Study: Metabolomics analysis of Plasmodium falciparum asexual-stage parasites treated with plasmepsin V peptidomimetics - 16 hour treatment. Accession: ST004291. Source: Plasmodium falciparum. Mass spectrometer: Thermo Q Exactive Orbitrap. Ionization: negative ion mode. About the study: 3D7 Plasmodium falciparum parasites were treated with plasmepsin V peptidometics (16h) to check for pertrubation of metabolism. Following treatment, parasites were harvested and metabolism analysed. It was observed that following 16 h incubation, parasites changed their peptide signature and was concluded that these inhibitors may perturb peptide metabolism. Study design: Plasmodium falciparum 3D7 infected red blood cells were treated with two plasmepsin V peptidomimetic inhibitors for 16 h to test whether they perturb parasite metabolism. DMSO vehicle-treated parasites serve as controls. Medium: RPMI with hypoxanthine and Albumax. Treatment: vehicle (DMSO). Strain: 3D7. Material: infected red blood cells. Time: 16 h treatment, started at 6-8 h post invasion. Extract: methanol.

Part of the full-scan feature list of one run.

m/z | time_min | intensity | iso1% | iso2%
878.212 | 30.58 | 7.7e4 | - | -
122.958 | 30.58 | 7.4e4 | - | -
100.979 | 30.58 | 7.3e4 | - | -
1037.154 | 30.58 | 5.9e4 | - | -
719.765 | 30.60 | 9.8e4 | - | -
560.318 | 30.60 | 8.8e4 | - | -
228.908 | 30.60 | 8.7e4 | - | -
724.775 | 30.60 | 8.2e4 | - | -
297.153 | 30.60 | 6.6e4 | - | -
213.114 | 30.60 | 6.3e4 | - | -
939.703 | 30.60 | 5.8e4 | - | -
716.790 | 30.62 | 9.8e4 | - | -
822.753 | 30.62 | 8.1e4 | - | -
919.700 | 30.62 | 7.2e4 | - | -
739.262 | 30.65 | 9.5e4 | - | -
1116.642 | 30.66 | 6.1e4 | - | -
1089.638 | 30.68 | 9.3e4 | - | -
732.428 | 30.68 | 6.4e4 | - | -
686.281 | 30.71 | 9.5e4 | - | -
557.842 | 30.71 | 8.8e4 | - | -
906.736 | 30.71 | 5.8e4 | - | -
188.972 | 30.73 | 8.8e4 | - | -
100.998 | 30.73 | 7.2e4 | - | -
122.985 | 30.73 | 6.7e4 | - | -
228.975 | 30.73 | 6.0e4 | - | -
758.778 | 30.74 | 9.5e4 | - | -
122.976 | 30.74 | 6.2e4 | - | -
1037.657 | 30.76 | 7.9e4 | - | -
485.853 | 30.76 | 6.4e4 | - | -
122.958 | 30.76 | 6.1e4 | - | -
100.979 | 30.76 | 5.9e4 | - | -
792.746 | 30.78 | 5.9e4 | - | -
91.639 | 30.79 | 7.8e4 | - | -
188.906 | 30.81 | 7.8e4 | - | -
878.212 | 30.81 | 6.4e4 | - | -
515.850 | 30.84 | 1.3e5 | - | -
984.172 | 30.84 | 6.4e4 | - | -
992.692 | 30.84 | 6.3e4 | - | -
1085.309 | 30.84 | 6.2e4 | - | -
666.782 | 30.86 | 7.3e4 | - | -
